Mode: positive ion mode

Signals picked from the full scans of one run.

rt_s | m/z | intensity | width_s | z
1007 | 541.442 | 1.0e2 | 6 | -
1007 | 746.573 | 9.0e1 | 5 | -
1007 | 394.340 | 8.6e1 | 4 | -
1007 | 407.331 | 7.1e1 | 3 | -
1007 | 565.433 | 6.9e1 | 5 | -
1007 | 533.366 | 5.5e1 | 6 | -
1008 | 698.600 | 1.6e2 | 15 | -
1008 | 589.533 | 1.6e2 | 8 | -
1008 | 512.517 | 1.5e2 | 7 | -
1008 | 543.447 | 1.4e2 | 51 | -
1008 | 393.312 | 1.3e2 | 13 | -
1008 | 371.303 | 1.1e2 | 7 | -
1008 | 685.570 | 1.1e2 | 6 | -
1008 | 460.376 | 8.9e1 | 4 | -
1008 | 701.571 | 8.4e1 | 5 | -
1008 | 754.662 | 6.9e1 | 5 | -
1008 | 313.239 | 5.5e1 | 18 | -
1008 | 631.559 | 1.6e2 | 5 | -
1008 | 626.547 | 1.3e2 | 7 | -
1008 | 568.470 | 1.3e2 | 15 | -
1008 | 501.406 | 1.2e2 | 10 | -
1008 | 443.334 | 9.9e1 | 36 | -
1008 | 850.235 | 9.6e1 | 7 | -
1008 | 746.560 | 8.8e1 | 11 | -
1008 | 660.506 | 7.9e1 | 4 | -
1008 | 433.356 | 7.4e1 | 6 | -
1008 | 595.482 | 6.6e1 | 7 | -
1008 | 570.599 | 5.7e1 | 9 | -
1008 | 511.390 | 5.6e1 | 6 | -
1008 | 768.674 | 5.2e1 | 6 | -
1008 | 432.356 | 4.9e1 | 6 | -
1008 | 514.534 | 4.8e1 | 11 | -
1008 | 721.571 | 4.7e1 | 5 | -
1008 | 773.598 | 4.5e1 | 5 | -
1008 | 688.500 | 4.0e1 | 5 | -
1009 | 600.534 | 1.5e2 | 9 | -
1009 | 495.460 | 1.4e2 | 7 | -
1009 | 609.604 | 1.3e2 | 22 | -
1009 | 676.660 | 1.3e2 | 9 | -
1009 | 502.426 | 1.3e2 | 14 | -
1009 | 851.237 | 1.0e2 | 4 | 1
1009 | 688.653 | 9.9e1 | 5 | -
1009 | 381.320 | 9.4e1 | 20 | -
1009 | 710.612 | 7.4e1 | 3 | -
1009 | 408.362 | 7.1e1 | 4 | -
1009 | 367.311 | 7.1e1 | 6 | -
1009 | 789.595 | 6.3e1 | 7 | -
1009 | 755.628 | 5.2e1 | 4 | -
1009 | 705.701 | 5.2e1 | 6 | -
1009 | 767.625 | 4.6e1 | 4 | -
1009 | 383.334 | 4.5e1 | 3 | -
1009 | 413.381 | 4.3e1 | 6 | -
1009 | 103.959 | 3.5e1 | 7 | -
1009 | 561.506 | 1.5e2 | 7 | -
1009 | 584.502 | 1.5e2 | 11 | -
1009 | 535.494 | 1.5e2 | 3 | -
1009 | 507.458 | 1.5e2 | 31 | -
1009 | 477.414 | 1.4e2 | 6 | -
1009 | 481.442 | 1.2e2 | 10 | -
1009 | 473.374 | 1.2e2 | 5 | -
1009 | 658.613 | 1.2e2 | 7 | -
1009 | 515.420 | 1.2e2 | 16 | -
1009 | 422.371 | 1.0e2 | 21 | -
1009 | 611.509 | 1.0e2 | 10 | -
1009 | 652.563 | 9.1e1 | 7 | -
1009 | 758.219 | 8.1e1 | 4 | -
1009 | 403.300 | 7.8e1 | 9 | -
1009 | 471.368 | 7.5e1 | 10 | -
1009 | 675.653 | 7.1e1 | 6 | -
1009 | 741.611 | 6.8e1 | 5 | -
1009 | 553.437 | 6.6e1 | 6 | -
1009 | 653.660 | 6.3e1 | 4 | -
1009 | 349.293 | 4.5e1 | 7 | -
1009 | 598.627 | 4.0e1 | 4 | -
1010 | 530.453 | 1.5e2 | 14 | -
1010 | 670.588 | 1.5e2 | 6 | -
1010 | 686.605 | 1.4e2 | 8 | -
1010 | 690.660 | 1.2e2 | 4 | -
1010 | 641.549 | 1.2e2 | 5 | -
1010 | 703.545 | 1.1e2 | 13 | -
1010 | 499.395 | 1.1e2 | 6 | -
1010 | 500.411 | 9.1e1 | 9 | -
1010 | 672.521 | 7.8e1 | 4 | -
1010 | 660.494 | 6.8e1 | 4 | -
1010 | 409.355 | 5.3e1 | 13 | -
1010 | 667.683 | 4.5e1 | 5 | -
1010 | 404.313 | 4.3e1 | 6 | -
1010 | 539.513 | 1.5e2 | 5 | -
1010 | 517.430 | 1.4e2 | 5 | -
1010 | 545.471 | 1.3e2 | 13 | -
1010 | 569.461 | 1.3e2 | 13 | -
1010 | 623.621 | 1.0e2 | 12 | -
1010 | 483.380 | 8.6e1 | 9 | -
1010 | 653.547 | 7.9e1 | 11 | -
1010 | 102.089 | 7.7e1 | 4 | -
1011 | 547.489 | 1.6e2 | 4 | -
1011 | 627.537 | 1.0e2 | 7 | -
1011 | 439.392 | 9.9e1 | 16 | -
1011 | 697.596 | 7.5e1 | 4 | -
1011 | 417.313 | 7.3e1 | 9 | -
